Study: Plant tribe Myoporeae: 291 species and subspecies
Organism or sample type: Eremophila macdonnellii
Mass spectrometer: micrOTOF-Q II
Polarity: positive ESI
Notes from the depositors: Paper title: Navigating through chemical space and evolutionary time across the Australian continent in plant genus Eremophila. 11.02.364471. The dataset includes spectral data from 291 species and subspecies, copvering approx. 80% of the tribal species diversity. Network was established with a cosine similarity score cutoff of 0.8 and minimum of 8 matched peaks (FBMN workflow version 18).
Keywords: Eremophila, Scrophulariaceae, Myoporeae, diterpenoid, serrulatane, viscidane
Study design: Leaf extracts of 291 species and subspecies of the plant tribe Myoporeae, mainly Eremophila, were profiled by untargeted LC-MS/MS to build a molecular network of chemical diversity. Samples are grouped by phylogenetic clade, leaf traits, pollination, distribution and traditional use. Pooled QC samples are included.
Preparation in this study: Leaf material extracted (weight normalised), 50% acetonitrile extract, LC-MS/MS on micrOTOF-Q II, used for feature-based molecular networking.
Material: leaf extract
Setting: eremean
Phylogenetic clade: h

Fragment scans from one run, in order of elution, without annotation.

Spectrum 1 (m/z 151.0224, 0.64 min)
above 40% of base peak: m/z 68.9819 110.0072
10-40%: m/z 66.0197 69.9834 70.9797 82.0135 86.9928 128.0215
below 10%: m/z 67.0182 68.0177 70.0736 84.0205 88.0148 88.9952 98.9963 105.0045 111.0100 112.0057 130.0171

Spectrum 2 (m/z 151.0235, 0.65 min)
above 40% of base peak: m/z 68.9816 110.0086
10-40%: m/z 66.0185 69.9822 82.0135 86.9919 128.0197
below 10%: m/z 67.0184 68.0166 70.9801 83.0125 84.0125 87.9915 88.9904 96.9870 97.9901 98.9867 100.0245 105.0079 111.0113 112.0077 129.0213 130.0164 146.0314

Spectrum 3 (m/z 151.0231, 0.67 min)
above 40% of base peak: m/z 68.9814 110.0096
10-40%: m/z 66.0195 69.9828 70.9793 82.0130 86.9926 96.9891 128.0186
below 10%: m/z 67.0201 68.0160 83.0156 84.0146 87.9938 88.9909 97.9883 100.0251 105.0010 111.0085 112.0090 129.0194 146.0278

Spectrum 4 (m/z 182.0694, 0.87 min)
above 40% of base peak: m/z 69.0327 91.0541 95.0487 119.0495 123.0447 136.0761
10-40%: m/z 77.0394 83.0476 85.0283 107.0481
below 10%: m/z 71.0479 79.0567 87.0447 91.0908 92.0572 96.0515 98.9809 99.0435 103.0492 105.0442 109.0641 117.0565 118.0648 124.0513 147.0456

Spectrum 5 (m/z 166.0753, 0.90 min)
above 40% of base peak: m/z 103.0541 120.0812
10-40%: m/z 77.0381 79.0532 81.0317 91.0517 93.0692
below 10%: m/z 78.0373 80.0562 81.0636 85.0258 92.0523 95.0485 104.0546 107.0481 110.0367 121.0870 122.0846 131.0802

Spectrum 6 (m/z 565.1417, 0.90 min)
above 40% of base peak: m/z 409.0963 427.0984 445.1062 457.1099 511.1190 529.1325 547.1451
10-40%: m/z 325.0691 355.0813 379.0769 391.0830 397.0858 410.1047 415.0902 428.1076 439.0892 446.1109 451.0976 469.1100 475.1105 481.1145 482.1079 493.1153 499.1211 512.1266 530.1440 548.1428
below 10%: m/z 433.0911

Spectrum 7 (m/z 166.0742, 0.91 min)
above 40% of base peak: m/z 103.0546 120.0802
10-40%: m/z 91.0540 93.0688
below 10%: m/z 65.0374 77.0391 78.0428 79.0553 81.0329 94.0714 95.0508 104.0545 107.0484 118.0698 121.0610 121.0834

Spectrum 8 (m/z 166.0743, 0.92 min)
above 40% of base peak: m/z 103.0547 120.0805
10-40%: m/z 77.0382 79.0535 91.0553 93.0690
below 10%: m/z 69.0322 81.0342 95.0465 104.0588 105.0673 107.0496 121.0854

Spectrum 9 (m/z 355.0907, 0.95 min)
above 40% of base peak: m/z 163.0388
10-40%: m/z 164.0436 181.0502
below 10%: m/z 120.0887 135.0396 145.0336 145.0735 166.0839 170.0209 177.0559 234.9917

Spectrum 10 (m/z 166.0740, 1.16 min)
above 40% of base peak: m/z 103.0532 120.0798
10-40%: m/z 81.0313 93.0679
below 10%: m/z 79.0547 91.0539 104.0599 121.0869

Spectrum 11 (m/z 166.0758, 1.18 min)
above 40% of base peak: m/z 103.0566 120.0795
10-40%: m/z 79.0555
below 10%: m/z 77.0362 81.0381 91.0536 93.0684 95.0178 104.0708 105.0452 107.0536 121.0822

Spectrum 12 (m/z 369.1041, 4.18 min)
above 40% of base peak: m/z 177.0535
10-40%: m/z 145.0280 178.0532
below 10%: m/z 163.0377 192.1893 195.0635
